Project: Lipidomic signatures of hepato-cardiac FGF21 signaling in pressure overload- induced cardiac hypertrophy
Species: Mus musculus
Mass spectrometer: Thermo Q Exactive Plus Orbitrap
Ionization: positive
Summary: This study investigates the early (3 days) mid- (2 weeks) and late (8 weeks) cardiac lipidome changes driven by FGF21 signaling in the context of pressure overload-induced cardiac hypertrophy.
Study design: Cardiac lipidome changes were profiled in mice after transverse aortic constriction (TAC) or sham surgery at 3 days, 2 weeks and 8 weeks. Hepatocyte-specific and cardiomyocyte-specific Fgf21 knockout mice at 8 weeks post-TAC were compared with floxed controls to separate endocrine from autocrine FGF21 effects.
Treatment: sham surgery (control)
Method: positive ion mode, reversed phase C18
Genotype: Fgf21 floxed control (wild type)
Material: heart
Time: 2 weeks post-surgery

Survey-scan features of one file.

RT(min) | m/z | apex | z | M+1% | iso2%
6.56 | 272.1849 | 9.6e4 | - | - | -
6.56 | 230.2473 | 9.0e4 | - | - | -
6.56 | 227.2112 | 7.6e4 | - | - | -
6.56 | 690.5439 | 7.5e4 | - | - | -
6.56 | 168.1016 | 7.3e4 | - | - | -
6.56 | 178.0352 | 7.0e4 | - | - | -
6.58 | 170.1729 | 2.2e5 | - | - | -
6.58 | 660.9961 | 1.7e5 | - | - | -
6.58 | 854.5429 | 1.1e5 | - | - | -
6.58 | 846.5619 | 1.0e5 | - | - | -
6.59 | 651.5340 | 1.3e6 | 1 | 42 | 11
6.59 | 212.2117 | 3.1e5 | - | - | -
6.59 | 924.6500 | 2.1e5 | - | - | -
6.59 | 894.5482 | 1.3e5 | - | - | -
6.59 | 242.2836 | 1.1e5 | - | - | -
6.59 | 735.5709 | 9.7e4 | - | - | -
6.59 | 165.1464 | 8.4e4 | - | - | -
6.59 | 496.4200 | 7.6e4 | - | - | -
6.59 | 184.1692 | 7.0e4 | - | - | -
6.61 | 659.4913 | 1.0e6 | 2 | 90 | -
6.61 | 890.6378 | 1.0e6 | 1 | 54 | -
6.61 | 751.5710 | 1.2e5 | - | - | -
6.61 | 282.2784 | 9.4e4 | - | - | -
6.62 | 858.5225 | 7.8e5 | 1 | 50 | -
6.62 | 793.5922 | 5.4e5 | - | - | -
6.62 | 774.5431 | 4.0e5 | - | - | -
6.62 | 816.5536 | 2.8e5 | 1 | 65 | -
6.62 | 831.5547 | 2.4e5 | - | - | -
6.62 | 279.1584 | 2.3e5 | - | - | -
6.62 | 173.2009 | 2.2e5 | - | - | -
6.62 | 153.1383 | 2.2e5 | - | - | -
6.62 | 890.6151 | 2.1e5 | 1 | 50 | -
6.62 | 162.0758 | 1.4e5 | - | - | -
6.62 | 895.6151 | 1.3e5 | - | - | -
6.62 | 169.0856 | 1.0e5 | - | - | -
6.62 | 425.4900 | 7.0e4 | - | - | -
6.64 | 171.1852 | 1.1e6 | 1 | 12 | -
6.64 | 865.6244 | 9.6e5 | - | - | -
6.64 | 439.9959 | 6.0e5 | 3 | 76 | -
6.64 | 1317.9740 | 2.4e5 | 1 | 80 | 32
6.64 | 937.6635 | 1.9e5 | - | - | -
6.64 | 939.6763 | 1.3e5 | - | - | -
6.64 | 791.7094 | 1.3e5 | - | - | -
6.64 | 717.5625 | 1.3e5 | - | - | -
6.64 | 152.0703 | 1.2e5 | - | - | -
6.64 | 702.5070 | 1.1e5 | - | - | -
6.64 | 819.5712 | 1.0e5 | - | - | -
6.64 | 661.5276 | 9.6e4 | - | - | -
6.64 | 364.2320 | 9.2e4 | - | - | -
6.64 | 651.4815 | 8.9e4 | - | - | -
6.64 | 404.2635 | 8.3e4 | - | - | -
6.64 | 516.3308 | 7.0e4 | - | - | -
6.64 | 256.2628 | 6.9e4 | - | - | -
6.65 | 923.6485 | 4.0e5 | - | - | -
6.65 | 536.1645 | 3.0e5 | 1 | 34 | -
6.65 | 792.7145 | 2.2e5 | - | - | -
6.65 | 864.6015 | 2.1e5 | 1 | 56 | -
6.65 | 589.5179 | 1.5e5 | - | - | -
6.65 | 300.2009 | 1.4e5 | - | - | -
6.65 | 388.2531 | 1.4e5 | - | - | -
6.65 | 152.1067 | 1.3e5 | - | - | -
6.65 | 460.2682 | 1.1e5 | - | - | -
6.65 | 283.1744 | 1.1e5 | - | - | -
6.65 | 572.4360 | 1.1e5 | - | - | -
6.65 | 634.5398 | 9.8e4 | - | - | -
6.65 | 858.5017 | 9.3e4 | - | - | -
6.65 | 486.3544 | 8.9e4 | - | - | -
6.65 | 388.2684 | 8.8e4 | - | - | -
6.65 | 222.1484 | 7.8e4 | - | - | -
6.65 | 318.3147 | 7.7e4 | - | - | -
6.65 | 344.2422 | 7.4e4 | - | - | -
6.65 | 356.2421 | 6.7e4 | - | - | -
6.68 | 804.5916 | 6.0e5 | - | - | -
6.68 | 850.6049 | 4.5e5 | - | - | -
6.68 | 194.1172 | 4.0e5 | - | - | -
6.68 | 790.6063 | 3.1e5 | - | - | -
6.68 | 740.5573 | 2.1e5 | - | - | -
6.68 | 754.5342 | 1.3e5 | - | - | -
6.68 | 226.1796 | 8.9e4 | - | - | -
6.68 | 346.2216 | 8.6e4 | - | - | -
6.68 | 360.2371 | 8.4e4 | - | - | -
6.68 | 302.3045 | 7.1e4 | - | - | -
6.68 | 227.1273 | 7.0e4 | - | - | -
6.68 | 406.2789 | 6.7e4 | - | - | -
6.68 | 186.1961 | 6.6e4 | - | - | -
6.71 | 932.6207 | 1.1e6 | 1 | 48 | -
6.71 | 795.5736 | 5.9e5 | - | - | -
6.71 | 909.5447 | 5.6e5 | 1 | 56 | -
6.71 | 186.0577 | 5.2e5 | - | - | -
6.71 | 946.6368 | 4.7e5 | - | - | -
6.71 | 752.5593 | 4.4e5 | - | - | -
6.71 | 178.1587 | 1.9e5 | - | - | -
6.71 | 863.5607 | 1.3e5 | - | - | -
6.71 | 290.2680 | 1.1e5 | - | - | -
6.71 | 502.3154 | 1.0e5 | - | - | -
6.71 | 774.5798 | 1.0e5 | - | - | -
6.71 | 327.0072 | 6.8e4 | - | - | -
6.71 | 374.2527 | 6.8e4 | - | - | -
6.74 | 818.6035 | 9.9e5 | 1 | 51 | -
6.74 | 341.3041 | 7.0e5 | - | - | -
6.74 | 911.5746 | 6.1e5 | 1 | 53 | -
6.74 | 884.6145 | 5.5e5 | 1 | 79 | -
6.74 | 830.5505 | 5.4e5 | - | - | -
6.74 | 796.5829 | 5.3e5 | 1 | 69 | -
6.74 | 988.6834 | 4.7e5 | - | - | -
6.74 | 583.3231 | 4.3e5 | - | - | -
6.74 | 645.5440 | 4.1e5 | - | - | -
6.74 | 974.6673 | 4.1e5 | - | - | -
6.74 | 274.2733 | 3.4e5 | - | - | -
6.74 | 361.2727 | 2.6e5 | - | - | -
6.74 | 814.5719 | 2.5e5 | - | - | -
6.77 | 786.5016 | 8.4e5 | - | - | -
6.77 | 623.4709 | 7.1e5 | - | - | -
6.77 | 1496.0651 | 4.8e5 | 1 | 77 | -
6.77 | 778.5377 | 3.8e5 | 1 | 46 | -
6.77 | 872.6804 | 3.5e5 | - | - | -
6.77 | 805.5936 | 2.7e5 | - | - | -
6.77 | 838.5306 | 2.3e5 | - | - | -
6.77 | 755.6073 | 1.7e5 | - | - | -
6.81 | 913.5781 | 7.7e5 | 1 | 49 | -
6.81 | 840.5727 | 6.8e5 | 1 | 54 | -
6.81 | 879.6528 | 2.8e5 | 1 | 72 | -
6.81 | 826.6037 | 2.6e5 | - | - | -
6.81 | 191.2534 | 2.3e5 | - | - | -
6.81 | 840.6039 | 1.9e5 | - | - | -
6.81 | 851.6074 | 1.9e5 | - | - | -
6.81 | 616.4624 | 1.3e5 | - | - | -
6.83 | 865.6419 | 1.3e6 | - | - | -
6.83 | 193.3662 | 8.3e5 | - | - | -
6.83 | 193.4893 | 5.2e5 | - | - | -
6.83 | 193.3638 | 5.1e5 | - | - | -
6.83 | 798.5399 | 4.0e5 | - | - | -
6.83 | 193.4936 | 4.0e5 | - | - | -
6.83 | 195.7640 | 4.0e5 | - | - | -
6.83 | 781.8527 | 3.3e5 | - | - | -
6.83 | 783.2883 | 3.2e5 | - | - | -
6.83 | 191.2555 | 3.0e5 | - | - | -
6.83 | 930.5806 | 3.0e5 | - | - | -
6.83 | 193.4870 | 2.8e5 | - | - | -
6.83 | 899.6469 | 2.6e5 | - | - | -
6.83 | 763.8337 | 1.8e5 | - | - | -
6.83 | 193.6149 | 1.8e5 | - | - | -
6.83 | 228.1953 | 1.1e5 | - | - | -
6.85 | 840.6209 | 1.4e6 | 1 | 56 | 23
6.85 | 195.7666 | 6.4e5 | - | - | -
6.85 | 787.5041 | 5.1e5 | - | - | -
6.85 | 604.7628 | 3.4e5 | 3 | 92 | -
6.85 | 624.4820 | 3.2e5 | 1 | 53 | -
6.85 | 850.5579 | 2.8e5 | - | - | -
6.85 | 193.4913 | 2.7e5 | - | - | -
6.85 | 765.2199 | 1.6e5 | - | - | -
6.86 | 866.6236 | 5.6e5 | 1 | 76 | -
6.86 | 624.4692 | 3.3e5 | - | - | -
6.88 | 804.5505 | 1.0e6 | 1 | 55 | -
6.88 | 818.5663 | 4.1e5 | - | - | -
6.88 | 1486.0221 | 3.8e5 | - | - | -
6.88 | 228.2317 | 2.0e5 | - | - | -
6.88 | 728.5230 | 2.0e5 | - | - | -
6.88 | 198.9799 | 1.7e5 | - | - | -
6.91 | 760.5282 | 1.6e6 | 1 | 56 | 16
6.91 | 198.8537 | 3.5e5 | - | - | -
6.91 | 198.8514 | 2.0e5 | - | - | -
6.91 | 198.9738 | 1.5e5 | - | - | -
6.91 | 196.5221 | 1.4e5 | - | - | -
6.93 | 768.5916 | 1.2e6 | 1 | 39 | 15
6.93 | 383.3661 | 2.8e5 | - | - | -
6.93 | 551.5028 | 2.6e5 | - | - | -
6.93 | 198.9758 | 2.1e5 | - | - | -
6.95 | 863.5428 | 4.3e5 | - | - | -
6.95 | 202.2707 | 2.9e5 | - | - | -
6.95 | 419.3147 | 2.2e5 | - | - | -
6.95 | 650.4888 | 1.9e5 | - | - | -
6.95 | 196.6325 | 1.3e5 | - | - | -
6.95 | 242.2835 | 1.2e5 | - | - | -
6.97 | 619.4384 | 4.0e5 | 3 | 92 | -
6.97 | 391.2832 | 2.5e5 | - | - | -
6.97 | 196.6341 | 1.4e5 | - | - | -
6.97 | 175.1227 | 1.3e5 | - | - | -
6.99 | 877.6399 | 1.3e6 | 1 | 53 | -
6.99 | 866.6362 | 1.1e6 | 1 | 64 | -
6.99 | 880.5679 | 8.0e5 | 1 | 49 | -
6.99 | 812.5156 | 6.9e5 | - | - | -
6.99 | 199.8707 | 3.6e5 | - | - | -
6.99 | 754.5721 | 3.1e5 | - | - | -
6.99 | 805.5918 | 2.3e5 | - | - | -
6.99 | 371.3147 | 2.2e5 | - | - | -
6.99 | 199.9937 | 2.2e5 | - | - | -
6.99 | 199.8681 | 2.0e5 | - | - | -
6.99 | 199.9980 | 1.6e5 | - | - | -
6.99 | 199.9961 | 1.3e5 | - | - | -
7.01 | 891.6593 | 7.9e5 | 1 | 69 | -
7.01 | 568.4116 | 2.8e5 | - | - | -
7.01 | 864.5437 | 2.7e5 | - | - | -
7.01 | 717.5905 | 2.6e5 | - | - | -
7.01 | 465.3314 | 2.6e5 | - | - | -
7.01 | 228.1952 | 9.8e4 | - | - | -
7.03 | 736.5845 | 6.4e5 | 1 | 44 | -
7.03 | 649.4877 | 4.7e5 | - | - | -
7.03 | 339.2886 | 4.5e5 | - | - | -
7.03 | 752.5207 | 3.8e5 | - | - | -
7.04 | 659.4914 | 4.4e5 | - | - | -
7.04 | 649.4977 | 4.3e5 | - | - | -
7.04 | 804.5888 | 3.0e5 | - | - | -
7.04 | 313.2729 | 2.7e5 | - | - | -
7.04 | 193.5744 | 1.2e5 | - | - | -
7.07 | 848.6260 | 3.4e5 | - | - | -
7.07 | 464.8301 | 2.5e5 | - | - | -
7.07 | 415.2105 | 2.3e5 | - | - | -
7.07 | 195.7437 | 1.8e5 | - | - | -
7.07 | 195.7421 | 1.4e5 | - | - | -
7.09 | 226.1197 | 2.1e5 | - | - | -
7.09 | 829.6572 | 2.0e5 | - | - | -
7.09 | 706.5414 | 1.9e5 | - | - | -
7.11 | 659.9934 | 4.5e5 | - | - | -
7.11 | 193.5769 | 3.3e5 | - | - | -
7.11 | 757.8848 | 3.2e5 | 1 | 75 | -
7.11 | 465.0807 | 3.1e5 | - | - | -
7.11 | 193.7086 | 2.5e5 | - | - | -
7.11 | 771.5913 | 2.3e5 | - | - | -
7.11 | 729.5259 | 1.8e5 | - | - | -
7.11 | 193.7062 | 1.6e5 | - | - | -
7.11 | 197.7677 | 1.5e5 | - | - | -
7.11 | 193.6988 | 1.5e5 | - | - | -
7.11 | 193.8227 | 1.0e5 | - | - | -
7.11 | 193.8291 | 9.2e4 | - | - | -
7.13 | 193.5795 | 5.5e5 | - | - | -
7.13 | 780.5891 | 3.9e5 | - | - | -
7.13 | 193.7014 | 3.1e5 | - | - | -
7.13 | 189.7640 | 2.7e5 | - | - | -
7.13 | 759.2524 | 2.3e5 | - | - | -
7.13 | 445.3669 | 1.5e5 | - | - | -
7.13 | 1490.1118 | 1.4e5 | - | - | -
7.15 | 189.7659 | 5.0e5 | - | - | -
7.15 | 658.5404 | 2.8e5 | 1 | 41 | -
7.15 | 567.9097 | 2.7e5 | - | - | -
7.15 | 318.3148 | 9.2e4 | - | - | -
7.18 | 828.6538 | 3.3e5 | - | - | -
7.18 | 517.8835 | 2.8e5 | 2 | 65 | -
7.18 | 758.3253 | 2.7e5 | - | - | -
7.18 | 616.4627 | 1.2e5 | - | - | -
7.19 | 690.5073 | 4.9e5 | - | - | -
7.19 | 796.5230 | 3.2e5 | 1 | 69 | -
7.19 | 802.6056 | 1.9e5 | - | - | -
7.19 | 904.5884 | 1.5e5 | - | - | -
7.21 | 816.6201 | 8.0e5 | 1 | 47 | -
7.21 | 698.5124 | 4.7e5 | - | - | -
7.21 | 1482.0849 | 2.9e5 | 1 | 73 | -
7.21 | 884.6150 | 2.2e5 | - | - | -
7.21 | 710.5130 | 2.1e5 | - | - | -
7.21 | 572.4364 | 1.5e5 | - | - | -
7.21 | 165.0908 | 1.4e5 | - | - | -
7.21 | 858.5798 | 1.3e5 | - | - | -
7.21 | 468.3889 | 1.1e5 | - | - | -
7.21 | 542.5653 | 8.6e4 | - | - | -
7.23 | 430.3803 | 1.4e6 | 1 | 27 | -
7.23 | 429.3719 | 1.3e6 | - | - | -
7.23 | 812.5563 | 5.0e5 | - | - | -
7.23 | 212.2117 | 3.0e5 | 1 | 16 | -
7.23 | 1475.1486 | 1.4e5 | - | - | -
7.23 | 777.5622 | 1.1e5 | - | - | -
7.23 | 269.2106 | 7.9e4 | - | - | -
7.23 | 185.1646 | 7.8e4 | - | - | -
7.24 | 171.1853 | 9.8e5 | - | - | -
7.24 | 865.6498 | 3.0e5 | - | - | -
7.24 | 951.6778 | 2.4e5 | 1 | 56 | -
7.24 | 300.2010 | 1.2e5 | - | - | -
7.24 | 851.5427 | 7.5e4 | - | - | -
7.24 | 392.2870 | 7.4e4 | - | - | -
7.24 | 805.5930 | 7.3e4 | - | - | -
7.24 | 201.2323 | 7.3e4 | - | - | -
7.24 | 192.8509 | 7.2e4 | - | - | -
7.26 | 867.5646 | 3.5e5 | - | - | -
7.26 | 433.3286 | 2.7e5 | 2 | 63 | -
7.26 | 185.0764 | 2.1e5 | - | - | -
7.26 | 195.1224 | 1.9e5 | - | - | -
7.26 | 699.5162 | 1.6e5 | - | - | -
7.26 | 885.6188 | 1.5e5 | - | - | -
7.26 | 711.5157 | 1.3e5 | - | - | -
7.26 | 605.3156 | 1.1e5 | - | - | -
7.26 | 813.5261 | 1.1e5 | - | - | -
7.26 | 394.3521 | 8.7e4 | - | - | -
7.26 | 837.5270 | 7.5e4 | - | - | -
7.28 | 704.5600 | 1.9e5 | 1 | 34 | -
7.28 | 773.5306 | 1.2e5 | - | - | -
7.28 | 1476.1522 | 1.2e5 | 1 | 72 | -
7.28 | 192.8523 | 9.0e4 | - | - | -
7.28 | 827.5609 | 8.5e4 | - | - | -
7.28 | 600.4679 | 7.0e4 | - | - | -
7.29 | 850.5578 | 9.6e5 | 1 | 58 | -
7.29 | 937.6625 | 3.1e5 | 1 | 67 | -
7.29 | 895.6166 | 2.4e5 | 1 | 48 | -
7.29 | 909.6318 | 1.3e5 | - | - | -
7.29 | 781.6236 | 9.1e4 | - | - | -
7.29 | 284.3306 | 8.3e4 | - | - | -
7.29 | 286.3098 | 7.8e4 | - | - | -
7.29 | 399.3463 | 7.3e4 | - | - | -
7.29 | 158.1649 | 6.6e4 | - | - | -
7.31 | 842.5653 | 6.6e5 | - | - | -
7.31 | 824.5770 | 3.2e5 | 1 | 54 | -
7.31 | 1498.0820 | 3.1e5 | 1 | 69 | -
7.31 | 827.6264 | 1.8e5 | - | - | -
7.31 | 812.5231 | 1.6e5 | - | - | -
7.31 | 763.5079 | 1.5e5 | - | - | -
7.31 | 748.5846 | 1.2e5 | - | - | -
7.31 | 274.1642 | 1.0e5 | - | - | -
7.31 | 744.5342 | 1.0e5 | - | - | -
7.31 | 153.0908 | 9.6e4 | - | - | -
7.31 | 754.5743 | 9.5e4 | - | - | -
7.31 | 168.1017 | 9.2e4 | - | - | -
7.31 | 662.5716 | 9.2e4 | - | - | -
7.31 | 729.5914 | 9.2e4 | - | - | -
7.31 | 829.5522 | 8.7e4 | - | - | -
7.31 | 330.2268 | 7.5e4 | - | - | -
7.33 | 878.6379 | 2.3e5 | 1 | 68 | -
7.33 | 841.6394 | 1.1e5 | - | - | -
7.33 | 684.5561 | 9.0e4 | - | - | -
7.33 | 917.6940 | 7.2e4 | - | - | -
7.33 | 200.5693 | 6.8e4 | - | - | -
7.34 | 1480.0352 | 4.7e5 | 1 | 94 | 45
7.34 | 874.6420 | 1.8e5 | - | - | -
7.34 | 558.7184 | 1.5e5 | - | - | -
7.34 | 755.5404 | 9.1e4 | - | - | -
7.34 | 842.5466 | 8.6e4 | 1 | 61 | -
7.34 | 186.1962 | 7.6e4 | - | - | -
7.34 | 171.1377 | 7.4e4 | - | - | -
7.36 | 762.5043 | 3.2e5 | - | - | -
7.36 | 599.5028 | 3.1e5 | 1 | 52 | -
7.36 | 730.5750 | 2.8e5 | 1 | 40 | -
7.36 | 736.5288 | 2.3e5 | - | - | -
7.36 | 749.6163 | 1.8e5 | 1 | 62 | -
7.36 | 823.5422 | 1.1e5 | - | - | -
7.36 | 901.6630 | 9.3e4 | - | - | -
7.36 | 282.2785 | 8.3e4 | - | - | -
7.36 | 180.1016 | 8.1e4 | - | - | -
7.36 | 614.4835 | 8.0e4 | - | - | -
7.37 | 788.5439 | 1.2e6 | 1 | 57 | -
7.37 | 690.5429 | 3.5e5 | 1 | 40 | -
7.37 | 843.5693 | 3.1e5 | 1 | 30 | -
7.37 | 762.6004 | 1.9e5 | 1 | 44 | -
7.37 | 828.6216 | 1.5e5 | - | - | -
7.37 | 334.1854 | 8.1e4 | - | - | -
7.37 | 840.6203 | 7.7e4 | - | - | -
7.37 | 196.2701 | 6.9e4 | - | - | -
7.39 | 842.6365 | 7.5e5 | 1 | 49 | 17
7.39 | 837.0711 | 1.9e5 | 2 | 97 | -
7.39 | 156.1381 | 9.5e4 | - | - | -
7.39 | 183.0779 | 7.9e4 | - | - | -
7.39 | 195.1853 | 7.3e4 | - | - | -
7.39 | 182.1901 | 7.1e4 | - | - | -
7.39 | 227.1273 | 7.0e4 | - | - | -
7.41 | 194.1173 | 3.5e5 | - | - | -
7.41 | 150.1275 | 2.5e5 | - | - | -
7.41 | 805.5542 | 1.6e5 | - | - | -
7.41 | 532.8888 | 1.6e5 | - | - | -
7.41 | 778.5753 | 1.1e5 | - | - | -
7.41 | 781.5942 | 9.9e4 | - | - | -
7.41 | 239.1273 | 8.7e4 | - | - | -
7.41 | 559.0529 | 8.4e4 | - | - | -
7.41 | 707.5428 | 8.2e4 | - | - | -
7.43 | 495.3827 | 1.5e5 | - | - | -
7.43 | 860.5961 | 1.4e5 | 1 | 65 | -
7.43 | 829.6225 | 8.9e4 | - | - | -
7.43 | 211.1325 | 8.0e4 | - | - | -
7.43 | 729.5909 | 7.1e4 | - | - | -
7.44 | 790.5222 | 7.2e5 | 1 | 42 | -
7.44 | 789.5255 | 2.2e5 | - | - | -
7.44 | 195.1223 | 1.6e5 | - | - | -
7.44 | 558.3842 | 1.5e5 | - | - | -
7.44 | 1478.1130 | 9.5e4 | 1 | 111 | -
7.44 | 842.6185 | 8.3e4 | - | - | -
7.44 | 924.2685 | 7.9e4 | - | - | -
7.44 | 788.5023 | 7.4e4 | - | - | -
7.44 | 402.2844 | 7.0e4 | - | - | -
7.47 | 168.1574 | 3.2e5 | - | - | -
7.47 | 170.1730 | 1.9e5 | - | - | -
7.47 | 1486.0802 | 7.9e4 | 1 | 97 | -
7.47 | 344.2425 | 7.7e4 | - | - | -
7.48 | 468.6631 | 2.7e5 | 3 | 107 | -
7.48 | 619.4384 | 2.2e5 | 3 | 144 | -
7.48 | 1403.9746 | 2.2e5 | 1 | 70 | -
7.48 | 928.6532 | 1.4e5 | 2 | 102 | -
7.48 | 828.5487 | 1.4e5 | - | - | -
7.48 | 818.5588 | 1.4e5 | - | - | -
7.48 | 703.9970 | 1.2e5 | - | - | -
7.48 | 424.3624 | 1.2e5 | - | - | -
7.48 | 802.6046 | 9.3e4 | - | - | -
7.48 | 988.7540 | 9.1e4 | - | - | -
7.48 | 694.4963 | 8.1e4 | - | - | -
7.48 | 348.2374 | 7.3e4 | - | - | -
7.48 | 158.0962 | 6.8e4 | - | - | -
7.50 | 730.5408 | 1.2e6 | 1 | 51 | -
7.50 | 816.5519 | 1.1e6 | - | - | -
7.50 | 465.0811 | 2.1e5 | - | - | -
7.50 | 934.6369 | 1.5e5 | 1 | 52 | -
7.50 | 909.6682 | 1.1e5 | 1 | 52 | -
7.50 | 925.6995 | 9.3e4 | - | - | -
7.50 | 372.2221 | 9.1e4 | - | - | -
7.50 | 831.5497 | 8.1e4 | - | - | -
7.50 | 778.6079 | 7.0e4 | - | - | -
7.50 | 327.2523 | 6.7e4 | - | - | -
